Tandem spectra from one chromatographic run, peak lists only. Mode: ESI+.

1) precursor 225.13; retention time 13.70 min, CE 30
| 54.79 | 54 |;
| 56.43 | 52 |;
| 65.94 | 56 |;
| 65.94 | 52 |;
| 66.04 | 56 |;
| 68.39 | 55 |;
| 96.27 | 50 |;
| 96.81 | 47 |;
| 100.66 | 59 |;
| 102.10 | 60 |;
| 108.01 | 61 |;
| 145.98 | 53 |;
| 151.32 | 61 |;
| 209.01 | 62 |;
| 224.91 | 86 |;
| 224.93 | 100 |;
| 225.14 | 47 |

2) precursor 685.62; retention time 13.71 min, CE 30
| 53.38 | 66 |;
| 60.60 | 66 |;
| 60.71 | 84 |;
| 65.51 | 62 |;
| 71.12 | 62 |;
| 71.26 | 69 |;
| 75.94 | 76 |;
| 85.81 | 69 |;
| 93.89 | 63 |;
| 213.10 | 62 |;
| 215.46 | 61 |;
| 218.34 | 68 |;
| 225.40 | 100 |;
| 225.41 | 71 |;
| 279.96 | 62 |;
| 294.23 | 65 |;
| 300.40 | 64 |;
| 408.06 | 74 |

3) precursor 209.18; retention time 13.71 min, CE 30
| 52.13 | 73 |;
| 56.98 | 86 |;
| 63.07 | 79 |;
| 65.60 | 87 |;
| 68.28 | 98 |;
| 68.31 | 81 |;
| 71.07 | 84 |;
| 77.53 | 82 |;
| 84.70 | 95 |;
| 92.26 | 79 |;
| 93.23 | 85 |;
| 108.51 | 100 |;
| 122.69 | 81 |;
| 123.19 | 81 |;
| 127.96 | 84 |;
| 161.47 | 73 |;
| 166.29 | 78 |;
| 173.76 | 86 |

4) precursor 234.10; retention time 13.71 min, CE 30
| 55.53 | 73 |;
| 60.50 | 77 |;
| 61.72 | 74 |;
| 65.44 | 78 |;
| 65.55 | 83 |;
| 90.50 | 76 |;
| 90.87 | 83 |;
| 95.11 | 72 |;
| 102.29 | 89 |;
| 103.35 | 79 |;
| 112.62 | 92 |;
| 127.94 | 82 |;
| 130.00 | 75 |;
| 133.85 | 81 |;
| 137.11 | 79 |;
| 147.27 | 71 |;
| 220.42 | 73 |;
| 225.57 | 100 |

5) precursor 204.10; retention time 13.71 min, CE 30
| 56.91 | 71 |;
| 58.82 | 72 |;
| 59.48 | 87 |;
| 63.48 | 98 |;
| 63.72 | 79 |;
| 66.12 | 82 |;
| 66.13 | 91 |;
| 66.56 | 82 |;
| 68.70 | 96 |;
| 68.74 | 82 |;
| 68.76 | 81 |;
| 70.04 | 83 |;
| 74.81 | 100 |;
| 78.09 | 79 |;
| 100.24 | 86 |;
| 123.83 | 79 |;
| 143.30 | 89 |;
| 163.84 | 83 |

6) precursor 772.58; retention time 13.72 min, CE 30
| 60.19 | 60 |;
| 60.47 | 53 |;
| 62.24 | 51 |;
| 65.34 | 52 |;
| 84.47 | 53 |;
| 95.58 | 59 |;
| 97.25 | 63 |;
| 118.69 | 54 |;
| 159.05 | 56 |;
| 167.64 | 56 |;
| 171.24 | 64 |;
| 224.93 | 100 |;
| 247.67 | 51 |;
| 296.36 | 55 |;
| 309.72 | 56 |;
| 444.47 | 63 |;
| 473.92 | 56 |;
| 592.44 | 57 |

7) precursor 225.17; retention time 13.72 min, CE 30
| 56.67 | 23 |;
| 62.82 | 21 |;
| 62.92 | 24 |;
| 62.92 | 30 |;
| 75.45 | 24 |;
| 80.17 | 23 |;
| 81.94 | 26 |;
| 81.96 | 28 |;
| 93.53 | 24 |;
| 95.61 | 29 |;
| 95.66 | 25 |;
| 101.41 | 25 |;
| 145.50 | 30 |;
| 187.19 | 27 |;
| 213.79 | 24 |;
| 222.97 | 100 |

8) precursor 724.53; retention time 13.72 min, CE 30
| 56.55 | 53 |;
| 60.97 | 53 |;
| 65.91 | 51 |;
| 76.16 | 51 |;
| 96.62 | 58 |;
| 131.66 | 57 |;
| 199.16 | 53 |;
| 210.55 | 50 |;
| 212.03 | 56 |;
| 285.98 | 53 |;
| 301.48 | 97 |;
| 301.50 | 100 |;
| 358.48 | 52 |;
| 407.92 | 66 |;
| 467.34 | 64 |;
| 494.80 | 50 |;
| 576.15 | 61 |;
| 601.86 | 57 |

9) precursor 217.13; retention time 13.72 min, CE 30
| 52.99 | 75 |;
| 58.82 | 76 |;
| 63.52 | 80 |;
| 65.29 | 75 |;
| 66.77 | 80 |;
| 74.37 | 89 |;
| 80.97 | 86 |;
| 91.30 | 100 |;
| 98.32 | 86 |;
| 105.23 | 96 |;
| 178.49 | 78 |;
| 179.85 | 84 |

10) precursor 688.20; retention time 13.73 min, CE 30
| 68.10 | 91 |;
| 72.74 | 71 |;
| 74.01 | 74 |;
| 74.03 | 74 |;
| 77.22 | 82 |;
| 81.74 | 72 |;
| 85.79 | 68 |;
| 102.20 | 68 |;
| 111.41 | 71 |;
| 183.05 | 80 |;
| 213.32 | 72 |;
| 221.50 | 72 |;
| 225.15 | 100 |;
| 225.16 | 76 |;
| 268.86 | 78 |;
| 272.66 | 79 |;
| 301.49 | 78 |;
| 438.33 | 93 |

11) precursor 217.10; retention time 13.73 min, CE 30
| 52.80 | 83 |;
| 53.58 | 84 |;
| 60.35 | 82 |;
| 62.79 | 84 |;
| 62.84 | 96 |;
| 65.39 | 89 |;
| 68.04 | 90 |;
| 68.07 | 86 |;
| 68.20 | 100 |;
| 77.14 | 83 |;
| 81.61 | 87 |;
| 94.50 | 96 |;
| 99.78 | 88 |;
| 116.74 | 88 |;
| 167.00 | 85 |;
| 173.82 | 85 |;
| 199.07 | 96 |;
| 201.16 | 86 |

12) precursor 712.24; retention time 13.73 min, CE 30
| 56.57 | 43 |;
| 65.95 | 40 |;
| 68.56 | 45 |;
| 77.85 | 43 |;
| 89.85 | 44 |;
| 91.61 | 44 |;
| 102.93 | 42 |;
| 115.90 | 39 |;
| 126.69 | 47 |;
| 134.97 | 47 |;
| 164.10 | 40 |;
| 269.02 | 47 |;
| 291.54 | 44 |;
| 301.48 | 100 |;
| 328.67 | 43 |;
| 487.37 | 40 |;
| 509.29 | 46 |;
| 689.90 | 49 |

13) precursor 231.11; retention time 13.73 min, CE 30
| 50.78 | 58 |;
| 62.77 | 75 |;
| 62.90 | 53 |;
| 64.83 | 54 |;
| 68.17 | 63 |;
| 80.48 | 66 |;
| 95.97 | 54 |;
| 99.49 | 57 |;
| 109.52 | 53 |;
| 109.55 | 53 |;
| 110.45 | 61 |;
| 115.26 | 59 |;
| 172.33 | 61 |;
| 182.34 | 60 |;
| 184.39 | 58 |;
| 203.67 | 70 |;
| 225.59 | 87 |;
| 225.60 | 100 |

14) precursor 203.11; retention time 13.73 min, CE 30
| 62.93 | 78 |;
| 65.34 | 81 |;
| 65.44 | 62 |;
| 68.14 | 85 |;
| 71.00 | 100 |;
| 74.03 | 90 |;
| 77.32 | 88 |;
| 77.34 | 75 |;
| 84.35 | 80 |;
| 87.01 | 79 |;
| 94.95 | 86 |;
| 96.39 | 92 |;
| 101.05 | 75 |;
| 129.36 | 71 |;
| 134.19 | 70 |;
| 139.16 | 68 |;
| 139.85 | 69 |;
| 142.71 | 77 |

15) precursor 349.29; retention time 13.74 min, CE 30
| 58.17 | 25 |;
| 60.97 | 24 |;
| 65.35 | 26 |;
| 77.95 | 27 |;
| 98.13 | 29 |;
| 106.90 | 27 |;
| 157.03 | 26 |;
| 173.45 | 28 |;
| 177.50 | 24 |;
| 195.80 | 26 |;
| 222.59 | 100 |;
| 228.63 | 31 |;
| 248.99 | 26 |;
| 250.89 | 31 |;
| 281.31 | 27 |;
| 301.49 | 48 |

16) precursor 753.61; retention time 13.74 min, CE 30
| 55.54 | 32 |;
| 55.91 | 32 |;
| 63.03 | 34 |;
| 68.20 | 35 |;
| 68.24 | 32 |;
| 68.25 | 37 |;
| 68.26 | 33 |;
| 68.36 | 36 |;
| 73.12 | 35 |;
| 84.60 | 35 |;
| 92.66 | 34 |;
| 121.20 | 32 |;
| 127.34 | 37 |;
| 223.84 | 100 |;
| 436.92 | 32 |;
| 517.80 | 33 |;
| 645.58 | 35 |;
| 645.68 | 40 |

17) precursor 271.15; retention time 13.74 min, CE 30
| 56.08 | 76 |;
| 60.44 | 78 |;
| 62.84 | 71 |;
| 63.21 | 73 |;
| 65.35 | 74 |;
| 65.42 | 77 |;
| 68.07 | 77 |;
| 68.11 | 74 |;
| 70.98 | 90 |;
| 71.10 | 92 |;
| 76.97 | 71 |;
| 77.25 | 85 |;
| 80.72 | 88 |;
| 88.43 | 100 |;
| 91.70 | 75 |;
| 92.78 | 78 |;
| 201.73 | 75 |;
| 215.06 | 82 |

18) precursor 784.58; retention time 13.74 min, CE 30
| 57.45 | 23 |;
| 57.52 | 24 |;
| 65.42 | 27 |;
| 65.42 | 25 |;
| 66.25 | 24 |;
| 76.75 | 23 |;
| 77.29 | 25 |;
| 84.45 | 24 |;
| 116.97 | 26 |;
| 139.87 | 23 |;
| 199.96 | 28 |;
| 222.89 | 28 |;
| 222.90 | 100 |;
| 301.50 | 39 |;
| 379.28 | 23 |;
| 397.72 | 30 |;
| 505.71 | 28 |;
| 569.83 | 24 |

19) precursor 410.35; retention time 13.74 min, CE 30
| 53.13 | 19 |;
| 57.98 | 17 |;
| 66.10 | 21 |;
| 68.83 | 20 |;
| 87.73 | 18 |;
| 103.14 | 21 |;
| 136.60 | 19 |;
| 142.46 | 19 |;
| 155.60 | 22 |;
| 221.92 | 100 |;
| 301.49 | 28 |;
| 302.81 | 20 |;
| 379.45 | 22 |

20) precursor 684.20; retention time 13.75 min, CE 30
| 60.33 | 66 |;
| 62.02 | 54 |;
| 63.02 | 75 |;
| 63.02 | 83 |;
| 63.08 | 54 |;
| 68.27 | 61 |;
| 71.14 | 55 |;
| 77.48 | 55 |;
| 95.73 | 62 |;
| 96.92 | 61 |;
| 133.78 | 63 |;
| 166.77 | 55 |;
| 176.38 | 53 |;
| 301.48 | 100 |;
| 301.50 | 93 |;
| 416.13 | 55 |;
| 485.84 | 55 |;
| 649.90 | 56 |

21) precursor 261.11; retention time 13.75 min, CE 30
| 53.71 | 73 |;
| 61.63 | 85 |;
| 68.15 | 94 |;
| 71.04 | 91 |;
| 72.17 | 83 |;
| 74.09 | 100 |;
| 75.71 | 77 |;
| 84.48 | 81 |;
| 84.48 | 86 |;
| 91.85 | 95 |;
| 101.82 | 90 |;
| 102.10 | 93 |;
| 110.21 | 89 |;
| 130.98 | 86 |;
| 169.88 | 88 |;
| 197.84 | 78 |;
| 223.87 | 80 |

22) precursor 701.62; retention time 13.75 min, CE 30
| 62.93 | 51 |;
| 63.72 | 41 |;
| 65.46 | 49 |;
| 65.60 | 49 |;
| 68.11 | 43 |;
| 68.26 | 48 |;
| 68.30 | 50 |;
| 69.89 | 52 |;
| 75.24 | 44 |;
| 97.34 | 45 |;
| 200.94 | 47 |;
| 224.56 | 100 |;
| 261.59 | 48 |;
| 325.03 | 52 |;
| 456.22 | 48 |;
| 568.88 | 47 |;
| 624.36 | 45 |

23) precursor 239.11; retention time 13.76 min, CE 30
| 51.77 | 45 |;
| 54.21 | 46 |;
| 62.96 | 46 |;
| 65.44 | 45 |;
| 65.50 | 48 |;
| 65.53 | 51 |;
| 68.19 | 44 |;
| 71.89 | 44 |;
| 77.86 | 46 |;
| 80.17 | 44 |;
| 88.59 | 45 |;
| 114.56 | 48 |;
| 130.93 | 44 |;
| 166.42 | 44 |;
| 181.36 | 46 |;
| 196.82 | 47 |;
| 224.60 | 48 |;
| 225.34 | 100 |

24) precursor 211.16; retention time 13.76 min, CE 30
| 54.08 | 74 |;
| 58.19 | 72 |;
| 62.91 | 85 |;
| 65.37 | 71 |;
| 67.22 | 70 |;
| 68.13 | 89 |;
| 68.13 | 97 |;
| 68.15 | 75 |;
| 71.00 | 100 |;
| 74.05 | 81 |;
| 77.31 | 92 |;
| 80.78 | 80 |;
| 84.00 | 75 |;
| 97.01 | 69 |;
| 101.57 | 73 |;
| 122.60 | 72 |;
| 132.18 | 80 |;
| 179.63 | 83 |

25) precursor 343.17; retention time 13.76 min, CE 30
| 63.43 | 32 |;
| 63.52 | 30 |;
| 66.02 | 28 |;
| 70.42 | 31 |;
| 71.63 | 41 |;
| 72.82 | 28 |;
| 78.57 | 31 |;
| 81.34 | 36 |;
| 93.68 | 37 |;
| 95.47 | 28 |;
| 102.41 | 35 |;
| 127.72 | 28 |;
| 129.70 | 35 |;
| 192.71 | 31 |;
| 201.73 | 31 |;
| 222.67 | 100 |;
| 222.68 | 39 |;
| 302.21 | 34 |

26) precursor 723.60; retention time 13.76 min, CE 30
| 54.28 | 19 |;
| 65.54 | 19 |;
| 65.55 | 20 |;
| 91.07 | 23 |;
| 103.38 | 18 |;
| 113.33 | 20 |;
| 122.12 | 21 |;
| 125.34 | 20 |;
| 193.56 | 21 |;
| 222.39 | 100 |;
| 268.98 | 23 |;
| 301.49 | 29 |;
| 525.52 | 20 |;
| 620.89 | 22 |

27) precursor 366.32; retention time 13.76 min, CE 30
| 50.09 | 26 |;
| 57.95 | 27 |;
| 65.57 | 38 |;
| 68.18 | 33 |;
| 74.09 | 29 |;
| 74.14 | 34 |;
| 98.52 | 25 |;
| 102.10 | 28 |;
| 115.26 | 25 |;
| 116.49 | 29 |;
| 128.99 | 27 |;
| 191.61 | 28 |;
| 201.71 | 30 |;
| 221.69 | 100 |;
| 226.93 | 28 |;
| 234.93 | 30 |;
| 245.41 | 26 |;
| 301.49 | 40 |

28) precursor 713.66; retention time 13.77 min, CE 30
| 53.24 | 33 |;
| 57.70 | 35 |;
| 63.41 | 36 |;
| 65.90 | 37 |;
| 65.97 | 38 |;
| 67.71 | 32 |;
| 68.78 | 36 |;
| 74.61 | 34 |;
| 118.05 | 34 |;
| 133.26 | 34 |;
| 173.49 | 34 |;
| 194.75 | 34 |;
| 259.30 | 32 |;
| 301.49 | 100 |;
| 309.48 | 33 |;
| 393.51 | 36 |;
| 447.57 | 34 |;
| 634.88 | 39 |

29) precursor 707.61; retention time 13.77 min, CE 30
| 57.67 | 43 |;
| 60.97 | 46 |;
| 69.37 | 49 |;
| 77.36 | 53 |;
| 80.46 | 44 |;
| 105.06 | 51 |;
| 114.83 | 58 |;
| 115.12 | 52 |;
| 128.80 | 51 |;
| 141.71 | 52 |;
| 225.66 | 100 |;
| 247.38 | 59 |;
| 269.18 | 51 |;
| 279.28 | 48 |;
| 488.25 | 52 |;
| 612.52 | 57 |;
| 670.90 | 60 |

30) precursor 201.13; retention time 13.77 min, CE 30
| 51.49 | 82 |;
| 53.10 | 77 |;
| 55.30 | 77 |;
| 59.75 | 72 |;
| 60.44 | 97 |;
| 62.82 | 75 |;
| 62.84 | 89 |;
| 62.93 | 74 |;
| 62.95 | 94 |;
| 63.00 | 70 |;
| 65.48 | 83 |;
| 65.99 | 75 |;
| 88.08 | 100 |;
| 97.58 | 87 |;
| 101.32 | 76 |;
| 101.53 | 80 |;
| 126.87 | 79 |;
| 193.20 | 92 |

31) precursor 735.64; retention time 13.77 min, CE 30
| 52.44 | 46 |;
| 56.13 | 44 |;
| 60.43 | 47 |;
| 62.84 | 46 |;
| 68.08 | 52 |;
| 68.14 | 53 |;
| 70.93 | 57 |;
| 77.39 | 54 |;
| 77.60 | 43 |;
| 80.77 | 49 |;
| 80.98 | 48 |;
| 81.40 | 46 |;
| 94.62 | 45 |;
| 133.58 | 46 |;
| 144.46 | 49 |;
| 224.61 | 45 |;
| 225.63 | 100 |;
| 277.79 | 49 |

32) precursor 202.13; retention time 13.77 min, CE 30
| 62.83 | 69 |;
| 62.86 | 100 |;
| 62.92 | 67 |;
| 63.20 | 84 |;
| 65.28 | 60 |;
| 68.09 | 73 |;
| 77.34 | 66 |;
| 88.52 | 61 |;
| 95.73 | 62 |;
| 97.18 | 59 |;
| 100.16 | 61 |;
| 104.28 | 61 |;
| 137.61 | 76 |;
| 140.65 | 68 |;
| 141.47 | 69 |;
| 164.15 | 89 |;
| 164.20 | 68 |;
| 192.04 | 72 |

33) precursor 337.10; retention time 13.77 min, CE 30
| 52.21 | 31 |;
| 53.21 | 35 |;
| 54.77 | 30 |;
| 58.71 | 35 |;
| 60.49 | 26 |;
| 62.04 | 27 |;
| 63.48 | 29 |;
| 89.78 | 27 |;
| 110.27 | 31 |;
| 119.31 | 27 |;
| 134.89 | 28 |;
| 136.95 | 27 |;
| 143.63 | 26 |;
| 146.27 | 29 |;
| 222.75 | 100 |;
| 291.92 | 27 |;
| 301.49 | 36 |;
| 319.54 | 32 |

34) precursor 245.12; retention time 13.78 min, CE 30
| 50.92 | 34 |;
| 56.25 | 38 |;
| 65.39 | 41 |;
| 74.04 | 37 |;
| 76.39 | 37 |;
| 88.34 | 34 |;
| 92.10 | 36 |;
| 140.89 | 34 |;
| 187.26 | 32 |;
| 224.23 | 100 |;
| 233.92 | 38 |

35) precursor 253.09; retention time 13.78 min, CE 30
| 51.24 | 43 |;
| 53.68 | 41 |;
| 56.06 | 38 |;
| 68.17 | 51 |;
| 71.77 | 44 |;
| 75.87 | 40 |;
| 77.15 | 51 |;
| 102.46 | 41 |;
| 110.20 | 41 |;
| 111.34 | 40 |;
| 132.88 | 53 |;
| 139.08 | 44 |;
| 191.57 | 41 |;
| 208.96 | 47 |;
| 223.81 | 44 |;
| 224.94 | 100 |;
| 226.01 | 42 |;
| 247.34 | 43 |

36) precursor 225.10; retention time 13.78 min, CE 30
| 62.86 | 100 |;
| 62.87 | 82 |;
| 62.87 | 95 |;
| 65.28 | 81 |;
| 65.33 | 82 |;
| 65.43 | 92 |;
| 70.98 | 79 |;
| 71.00 | 91 |;
| 78.81 | 77 |;
| 82.31 | 90 |;
| 84.45 | 74 |;
| 104.76 | 100 |;
| 111.26 | 84 |;
| 112.01 | 77 |;
| 121.62 | 74 |;
| 175.10 | 77 |;
| 203.05 | 85 |;
| 223.47 | 74 |

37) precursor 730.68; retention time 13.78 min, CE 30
| 62.84 | 58 |;
| 65.38 | 49 |;
| 68.04 | 51 |;
| 73.86 | 48 |;
| 77.13 | 53 |;
| 77.26 | 44 |;
| 84.35 | 47 |;
| 88.26 | 55 |;
| 97.19 | 48 |;
| 102.10 | 46 |;
| 133.35 | 46 |;
| 224.56 | 100 |;
| 301.50 | 46 |;
| 335.97 | 45 |;
| 372.70 | 47 |;
| 507.00 | 52 |;
| 679.03 | 48 |;
| 680.83 | 49 |

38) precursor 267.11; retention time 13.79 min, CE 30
| 50.40 | 79 |;
| 59.91 | 69 |;
| 62.89 | 76 |;
| 65.07 | 74 |;
| 65.45 | 84 |;
| 68.09 | 76 |;
| 68.09 | 98 |;
| 77.30 | 85 |;
| 77.39 | 78 |;
| 88.44 | 75 |;
| 92.59 | 88 |;
| 112.11 | 86 |;
| 123.94 | 85 |;
| 124.34 | 77 |;
| 141.22 | 83 |;
| 242.23 | 93 |;
| 265.32 | 100 |

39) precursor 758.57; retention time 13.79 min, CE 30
| 53.08 | 40 |;
| 59.75 | 46 |;
| 62.86 | 46 |;
| 62.95 | 56 |;
| 63.28 | 42 |;
| 65.43 | 53 |;
| 65.45 | 53 |;
| 68.12 | 57 |;
| 68.20 | 46 |;
| 68.22 | 49 |;
| 148.97 | 54 |;
| 223.21 | 56 |;
| 301.48 | 98 |;
| 301.50 | 100 |;
| 340.88 | 53 |

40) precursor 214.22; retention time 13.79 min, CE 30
| 50.77 | 82 |;
| 54.46 | 81 |;
| 56.85 | 84 |;
| 65.58 | 90 |;
| 68.49 | 85 |;
| 68.68 | 100 |;
| 77.88 | 78 |;
| 84.30 | 82 |;
| 88.39 | 94 |;
| 106.55 | 98 |;
| 167.60 | 91 |;
| 179.78 | 84 |;
| 180.50 | 91 |;
| 201.26 | 84 |;
| 204.85 | 85 |;
| 205.76 | 85 |

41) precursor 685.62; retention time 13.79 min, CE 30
| 58.36 | 39 |;
| 68.26 | 35 |;
| 68.27 | 39 |;
| 71.13 | 33 |;
| 77.48 | 33 |;
| 80.15 | 35 |;
| 85.61 | 35 |;
| 89.80 | 36 |;
| 102.10 | 34 |;
| 107.62 | 37 |;
| 154.74 | 36 |;
| 179.13 | 35 |;
| 222.58 | 100 |;
| 222.60 | 57 |;
| 301.50 | 43 |;
| 500.92 | 41 |;
| 517.72 | 36 |;
| 646.66 | 35 |

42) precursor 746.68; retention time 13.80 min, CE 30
| 54.57 | 38 |;
| 61.02 | 45 |;
| 61.03 | 39 |;
| 65.89 | 37 |;
| 65.90 | 45 |;
| 66.03 | 40 |;
| 66.82 | 37 |;
| 93.11 | 38 |;
| 98.00 | 41 |;
| 98.20 | 42 |;
| 114.05 | 42 |;
| 145.86 | 40 |;
| 173.10 | 41 |;
| 208.49 | 46 |;
| 240.85 | 45 |;
| 301.48 | 100 |;
| 387.69 | 40 |;
| 561.38 | 53 |

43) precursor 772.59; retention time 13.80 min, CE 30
| 60.54 | 48 |;
| 62.92 | 55 |;
| 62.98 | 52 |;
| 64.58 | 50 |;
| 71.03 | 72 |;
| 78.19 | 54 |;
| 87.89 | 56 |;
| 181.68 | 57 |;
| 225.41 | 100 |;
| 274.97 | 57 |;
| 378.24 | 59 |;
| 401.68 | 62 |;
| 614.81 | 73 |;
| 650.96 | 58 |

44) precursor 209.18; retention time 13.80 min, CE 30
| 56.02 | 76 |;
| 60.53 | 69 |;
| 62.91 | 70 |;
| 62.92 | 77 |;
| 62.92 | 100 |;
| 62.95 | 68 |;
| 65.38 | 68 |;
| 68.07 | 87 |;
| 68.12 | 77 |;
| 68.16 | 85 |;
| 70.96 | 72 |;
| 95.86 | 68 |;
| 122.40 | 75 |;
| 133.69 | 77 |;
| 145.33 | 77 |;
| 175.36 | 75 |;
| 181.16 | 71 |;
| 200.06 | 67 |

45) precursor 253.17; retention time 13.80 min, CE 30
| 59.81 | 36 |;
| 65.36 | 36 |;
| 67.79 | 38 |;
| 68.05 | 41 |;
| 68.07 | 36 |;
| 70.89 | 45 |;
| 71.66 | 40 |;
| 77.16 | 44 |;
| 80.83 | 37 |;
| 90.15 | 34 |;
| 107.58 | 36 |;
| 107.72 | 42 |;
| 117.25 | 38 |;
| 129.15 | 38 |;
| 132.08 | 39 |;
| 212.68 | 48 |;
| 224.88 | 100 |;
| 242.13 | 38 |

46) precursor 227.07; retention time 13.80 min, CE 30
| 53.16 | 18 |;
| 56.53 | 18 |;
| 58.57 | 19 |;
| 61.01 | 16 |;
| 63.13 | 22 |;
| 63.36 | 18 |;
| 65.43 | 18 |;
| 68.23 | 21 |;
| 71.06 | 22 |;
| 74.23 | 21 |;
| 85.60 | 17 |;
| 97.98 | 24 |;
| 102.55 | 22 |;
| 169.23 | 18 |;
| 175.01 | 17 |;
| 187.56 | 19 |;
| 220.73 | 100 |;
| 220.74 | 47 |

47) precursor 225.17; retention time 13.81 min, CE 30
| 54.24 | 83 |;
| 58.18 | 81 |;
| 62.79 | 77 |;
| 62.93 | 91 |;
| 62.96 | 99 |;
| 65.47 | 93 |;
| 65.52 | 96 |;
| 65.67 | 72 |;
| 66.73 | 87 |;
| 68.17 | 100 |;
| 70.93 | 85 |;
| 71.04 | 87 |;
| 71.05 | 80 |;
| 71.09 | 85 |;
| 89.06 | 88 |;
| 93.49 | 90 |;
| 170.08 | 90 |;
| 194.52 | 95 |

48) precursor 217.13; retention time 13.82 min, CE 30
| 56.22 | 75 |;
| 62.93 | 95 |;
| 65.37 | 85 |;
| 65.53 | 88 |;
| 68.07 | 94 |;
| 68.21 | 93 |;
| 70.96 | 92 |;
| 72.55 | 77 |;
| 74.01 | 76 |;
| 74.12 | 83 |;
| 77.37 | 96 |;
| 84.44 | 85 |;
| 91.22 | 79 |;
| 112.44 | 78 |;
| 139.87 | 100 |;
| 166.55 | 80 |;
| 175.48 | 81 |;
| 181.45 | 89 |

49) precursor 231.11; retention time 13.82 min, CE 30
| 53.08 | 32 |;
| 56.74 | 29 |;
| 58.28 | 29 |;
| 60.43 | 34 |;
| 60.46 | 30 |;
| 66.94 | 33 |;
| 74.08 | 35 |;
| 103.05 | 30 |;
| 127.10 | 29 |;
| 157.95 | 30 |;
| 181.46 | 30 |;
| 207.68 | 34 |;
| 225.16 | 100 |;
| 230.81 | 37 |

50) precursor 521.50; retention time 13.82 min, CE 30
| 65.41 | 30 |;
| 67.85 | 31 |;
| 74.00 | 42 |;
| 79.95 | 31 |;
| 92.64 | 30 |;
| 100.19 | 33 |;
| 128.11 | 35 |;
| 131.69 | 30 |;
| 135.97 | 36 |;
| 154.96 | 30 |;
| 188.74 | 30 |;
| 203.69 | 34 |;
| 212.08 | 32 |;
| 216.67 | 30 |;
| 301.49 | 100 |;
| 336.73 | 36 |;
| 364.78 | 31 |;
| 403.85 | 41 |

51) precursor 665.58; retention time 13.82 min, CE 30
| 58.66 | 53 |;
| 59.17 | 49 |;
| 65.91 | 53 |;
| 65.95 | 62 |;
| 77.79 | 51 |;
| 77.95 | 54 |;
| 87.46 | 49 |;
| 101.86 | 51 |;
| 112.12 | 61 |;
| 135.65 | 50 |;
| 168.46 | 50 |;
| 257.70 | 56 |;
| 301.48 | 78 |;
| 301.50 | 100 |;
| 321.77 | 70 |;
| 473.85 | 58 |;
| 485.54 | 58 |;
| 635.93 | 58 |

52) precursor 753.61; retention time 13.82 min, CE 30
| 53.60 | 45 |;
| 63.34 | 45 |;
| 68.92 | 55 |;
| 70.90 | 57 |;
| 85.42 | 48 |;
| 117.44 | 51 |;
| 124.02 | 48 |;
| 130.93 | 48 |;
| 141.37 | 48 |;
| 147.48 | 49 |;
| 166.33 | 50 |;
| 225.60 | 100 |;
| 225.61 | 89 |;
| 230.93 | 55 |;
| 230.95 | 58 |;
| 253.11 | 49 |;
| 301.49 | 69 |;
| 388.63 | 54 |

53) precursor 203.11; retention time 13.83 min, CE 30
| 51.23 | 63 |;
| 51.67 | 63 |;
| 54.57 | 72 |;
| 57.91 | 74 |;
| 62.91 | 100 |;
| 66.41 | 68 |;
| 68.03 | 98 |;
| 68.14 | 75 |;
| 71.02 | 76 |;
| 77.35 | 74 |;
| 84.90 | 74 |;
| 94.09 | 68 |;
| 97.40 | 75 |;
| 125.59 | 71 |;
| 126.19 | 96 |;
| 183.21 | 69 |;
| 193.19 | 89 |;
| 196.41 | 77 |

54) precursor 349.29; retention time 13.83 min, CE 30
| 62.78 | 45 |;
| 62.91 | 59 |;
| 65.34 | 46 |;
| 65.40 | 57 |;
| 66.36 | 50 |;
| 68.08 | 45 |;
| 74.03 | 44 |;
| 87.20 | 42 |;
| 90.22 | 43 |;
| 107.68 | 45 |;
| 141.46 | 43 |;
| 155.10 | 43 |;
| 176.32 | 50 |;
| 220.55 | 47 |;
| 281.56 | 46 |;
| 290.02 | 45 |;
| 301.49 | 100 |;
| 343.45 | 59 |

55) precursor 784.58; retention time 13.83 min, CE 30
| 54.97 | 32 |;
| 62.62 | 29 |;
| 63.13 | 29 |;
| 70.77 | 34 |;
| 70.99 | 35 |;
| 71.08 | 35 |;
| 75.54 | 32 |;
| 77.44 | 31 |;
| 81.73 | 30 |;
| 125.37 | 33 |;
| 151.27 | 33 |;
| 196.77 | 31 |;
| 223.84 | 100 |;
| 306.87 | 32 |;
| 306.89 | 35 |;
| 326.42 | 33 |;
| 368.75 | 34 |;
| 389.40 | 33 |

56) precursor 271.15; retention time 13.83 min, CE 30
| 51.36 | 65 |;
| 54.65 | 68 |;
| 55.88 | 70 |;
| 60.23 | 82 |;
| 64.24 | 70 |;
| 65.38 | 80 |;
| 65.49 | 72 |;
| 68.20 | 100 |;
| 87.46 | 80 |

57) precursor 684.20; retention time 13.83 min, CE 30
| 61.87 | 23 |;
| 65.39 | 21 |;
| 65.47 | 25 |;
| 65.53 | 24 |;
| 66.13 | 21 |;
| 73.60 | 23 |;
| 84.11 | 22 |;
| 105.10 | 23 |;
| 111.02 | 21 |;
| 115.33 | 24 |;
| 151.80 | 21 |;
| 159.47 | 23 |;
| 179.06 | 22 |;
| 201.36 | 21 |;
| 222.90 | 100 |;
| 255.85 | 22 |;
| 285.43 | 24 |;
| 592.35 | 30 |

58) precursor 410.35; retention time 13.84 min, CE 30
| 63.37 | 24 |;
| 65.95 | 23 |;
| 70.78 | 23 |;
| 85.34 | 23 |;
| 92.11 | 25 |;
| 108.87 | 24 |;
| 111.29 | 28 |;
| 123.86 | 27 |;
| 137.77 | 22 |;
| 189.20 | 26 |;
| 193.13 | 28 |;
| 221.92 | 100 |;
| 221.93 | 50 |;
| 244.34 | 23 |;
| 245.67 | 27 |;
| 265.59 | 24 |;
| 318.00 | 31 |

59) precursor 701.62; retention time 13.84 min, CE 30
| 55.20 | 36 |;
| 55.26 | 37 |;
| 56.42 | 39 |;
| 59.76 | 36 |;
| 65.18 | 36 |;
| 65.21 | 39 |;
| 65.23 | 46 |;
| 91.07 | 41 |;
| 103.52 | 36 |;
| 109.02 | 45 |;
| 112.70 | 39 |;
| 202.43 | 37 |;
| 289.35 | 41 |;
| 291.81 | 38 |;
| 301.50 | 100 |;
| 307.03 | 44 |;
| 385.90 | 38 |;
| 535.80 | 39 |

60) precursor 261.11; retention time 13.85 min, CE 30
| 59.03 | 58 |;
| 63.25 | 59 |;
| 63.31 | 63 |;
| 64.57 | 60 |;
| 65.81 | 59 |;
| 65.85 | 75 |;
| 65.85 | 59 |;
| 65.88 | 65 |;
| 68.52 | 65 |;
| 68.59 | 53 |;
| 68.71 | 54 |;
| 73.77 | 53 |;
| 102.10 | 73 |;
| 105.62 | 56 |;
| 143.69 | 56 |;
| 224.04 | 77 |;
| 224.05 | 100 |;
| 233.14 | 59 |

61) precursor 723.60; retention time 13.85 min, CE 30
| 68.20 | 30 |;
| 77.24 | 41 |;
| 77.51 | 35 |;
| 105.66 | 33 |;
| 112.09 | 31 |;
| 117.90 | 34 |;
| 149.92 | 30 |;
| 160.90 | 32 |;
| 198.35 | 32 |;
| 224.56 | 100 |;
| 299.55 | 32 |;
| 301.49 | 53 |;
| 310.80 | 30 |;
| 343.65 | 35 |;
| 386.75 | 33 |;
| 441.74 | 36 |;
| 444.61 | 35 |;
| 561.57 | 33 |

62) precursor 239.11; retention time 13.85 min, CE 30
| 50.24 | 60 |;
| 51.94 | 65 |;
| 62.78 | 67 |;
| 62.88 | 73 |;
| 62.91 | 66 |;
| 63.76 | 91 |;
| 67.55 | 78 |;
| 71.01 | 64 |;
| 77.31 | 67 |;
| 78.50 | 67 |;
| 106.86 | 61 |;
| 137.95 | 64 |;
| 149.00 | 68 |;
| 162.80 | 62 |;
| 170.87 | 64 |;
| 225.34 | 100 |;
| 225.35 | 84 |;
| 235.49 | 65 |

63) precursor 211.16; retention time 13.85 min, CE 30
| 50.41 | 81 |;
| 55.50 | 78 |;
| 60.50 | 76 |;
| 62.81 | 80 |;
| 65.51 | 100 |;
| 73.97 | 83 |;
| 74.02 | 97 |;
| 77.22 | 77 |;
| 77.25 | 82 |;
| 77.31 | 79 |;
| 80.91 | 88 |;
| 97.35 | 81 |;
| 104.29 | 77 |;
| 105.08 | 82 |;
| 117.36 | 79 |;
| 127.04 | 80 |;
| 159.63 | 80 |

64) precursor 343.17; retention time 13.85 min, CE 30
| 52.82 | 27 |;
| 58.79 | 30 |;
| 63.47 | 30 |;
| 66.01 | 28 |;
| 66.03 | 32 |;
| 66.03 | 27 |;
| 68.78 | 46 |;
| 73.92 | 27 |;
| 91.41 | 30 |;
| 95.93 | 27 |;
| 107.71 | 27 |;
| 159.38 | 31 |;
| 177.18 | 30 |;
| 222.66 | 34 |;
| 222.68 | 100 |;
| 228.77 | 31 |;
| 262.73 | 29 |;
| 301.49 | 38 |

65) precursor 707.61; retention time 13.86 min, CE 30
| 57.15 | 44 |;
| 60.34 | 48 |;
| 62.86 | 47 |;
| 62.97 | 44 |;
| 65.41 | 56 |;
| 74.02 | 45 |;
| 74.25 | 46 |;
| 80.77 | 48 |;
| 102.77 | 48 |;
| 146.69 | 62 |;
| 198.36 | 46 |;
| 274.04 | 56 |;
| 301.48 | 100 |;
| 301.50 | 59 |;
| 335.84 | 46 |;
| 369.70 | 51 |;
| 568.52 | 52 |;
| 649.77 | 48 |

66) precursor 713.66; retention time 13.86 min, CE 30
| 59.19 | 18 |;
| 62.90 | 19 |;
| 65.56 | 19 |;
| 66.11 | 18 |;
| 68.25 | 21 |;
| 68.28 | 23 |;
| 71.07 | 18 |;
| 77.46 | 22 |;
| 83.69 | 21 |;
| 141.01 | 19 |;
| 156.86 | 17 |;
| 164.00 | 19 |;
| 222.39 | 100 |;
| 246.03 | 20 |;
| 301.49 | 23 |;
| 355.68 | 22 |;
| 532.06 | 20 |;
| 535.16 | 24 |

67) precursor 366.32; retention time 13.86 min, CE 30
| 54.52 | 25 |;
| 56.50 | 26 |;
| 62.87 | 27 |;
| 65.39 | 25 |;
| 65.54 | 27 |;
| 65.61 | 24 |;
| 68.27 | 25 |;
| 80.07 | 26 |;
| 91.40 | 29 |;
| 97.32 | 29 |;
| 112.69 | 27 |;
| 168.67 | 27 |;
| 173.98 | 30 |;
| 219.24 | 35 |;
| 221.67 | 53 |;
| 221.69 | 100 |;
| 301.49 | 58 |;
| 328.92 | 32 |

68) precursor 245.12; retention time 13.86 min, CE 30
| 50.36 | 48 |;
| 51.27 | 50 |;
| 54.80 | 53 |;
| 62.91 | 57 |;
| 62.93 | 51 |;
| 71.07 | 65 |;
| 80.85 | 49 |;
| 87.96 | 51 |;
| 88.37 | 52 |;
| 93.30 | 49 |;
| 100.99 | 46 |;
| 102.29 | 58 |;
| 113.34 | 46 |;
| 119.43 | 49 |;
| 119.82 | 45 |;
| 122.39 | 50 |;
| 134.23 | 48 |;
| 225.67 | 100 |

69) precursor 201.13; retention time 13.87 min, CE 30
| 60.41 | 99 |;
| 61.45 | 91 |;
| 61.91 | 84 |;
| 62.73 | 82 |;
| 62.85 | 100 |;
| 62.89 | 84 |;
| 63.13 | 70 |;
| 65.09 | 74 |;
| 65.41 | 97 |;
| 65.47 | 77 |;
| 67.64 | 76 |;
| 70.95 | 97 |;
| 74.09 | 83 |;
| 85.81 | 88 |;
| 92.22 | 92 |;
| 118.03 | 84 |;
| 165.88 | 81 |

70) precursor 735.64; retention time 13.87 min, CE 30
| 65.36 | 44 |;
| 65.39 | 43 |;
| 67.50 | 54 |;
| 67.98 | 55 |;
| 68.00 | 50 |;
| 72.44 | 48 |;
| 73.99 | 49 |;
| 77.28 | 47 |;
| 114.94 | 47 |;
| 138.34 | 44 |;
| 175.80 | 47 |;
| 181.67 | 43 |;
| 194.53 | 48 |;
| 230.96 | 46 |;
| 301.48 | 100 |;
| 301.50 | 59 |;
| 467.68 | 45 |;
| 644.75 | 48 |

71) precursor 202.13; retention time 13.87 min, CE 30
| 56.90 | 98 |;
| 58.93 | 81 |;
| 59.69 | 89 |;
| 65.60 | 89 |;
| 68.28 | 87 |;
| 68.69 | 85 |;
| 70.83 | 83 |;
| 89.27 | 92 |;
| 102.10 | 85 |;
| 105.49 | 83 |;
| 109.22 | 89 |;
| 109.51 | 87 |;
| 134.08 | 84 |;
| 147.17 | 86 |;
| 156.76 | 95 |;
| 168.17 | 100 |;
| 180.38 | 90 |;
| 196.05 | 94 |

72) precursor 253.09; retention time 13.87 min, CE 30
| 62.86 | 39 |;
| 62.88 | 32 |;
| 65.20 | 34 |;
| 65.42 | 37 |;
| 65.47 | 34 |;
| 68.11 | 33 |;
| 70.98 | 47 |;
| 102.24 | 38 |;
| 105.61 | 33 |;
| 120.52 | 34 |;
| 123.45 | 42 |;
| 148.16 | 32 |;
| 148.33 | 36 |;
| 152.34 | 31 |;
| 223.93 | 100 |

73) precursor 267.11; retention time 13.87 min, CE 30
| 57.87 | 28 |;
| 57.93 | 29 |;
| 60.59 | 34 |;
| 62.85 | 31 |;
| 62.90 | 42 |;
| 65.21 | 32 |;
| 65.43 | 37 |;
| 65.44 | 29 |;
| 65.44 | 57 |;
| 66.23 | 28 |;
| 68.05 | 40 |;
| 68.14 | 36 |;
| 80.80 | 29 |;
| 96.54 | 36 |;
| 103.79 | 34 |;
| 107.44 | 29 |;
| 224.93 | 100 |;
| 234.83 | 31 |

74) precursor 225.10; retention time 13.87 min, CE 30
| 50.82 | 87 |;
| 56.74 | 74 |;
| 60.61 | 76 |;
| 62.78 | 86 |;
| 62.84 | 99 |;
| 62.91 | 90 |;
| 65.37 | 72 |;
| 65.46 | 77 |;
| 68.07 | 100 |;
| 72.27 | 85 |;
| 81.73 | 88 |;
| 89.67 | 76 |;
| 92.09 | 79 |;
| 103.97 | 84 |;
| 109.86 | 81 |;
| 115.26 | 85 |;
| 145.35 | 84 |;
| 201.22 | 74 |

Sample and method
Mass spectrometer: Thermo Q Exactive HF-X Orbitrap
Sample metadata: method: reversed phase C30, polarity switching; run type: pooled QC; sample source: Plasma VLDL Fraction; chromatography: Reversed phase; Thermo Accucore C30 (150 x 2.1 mm, 2.6 µm); material: Blood (plasma); sec fraction: QC Pool
Title: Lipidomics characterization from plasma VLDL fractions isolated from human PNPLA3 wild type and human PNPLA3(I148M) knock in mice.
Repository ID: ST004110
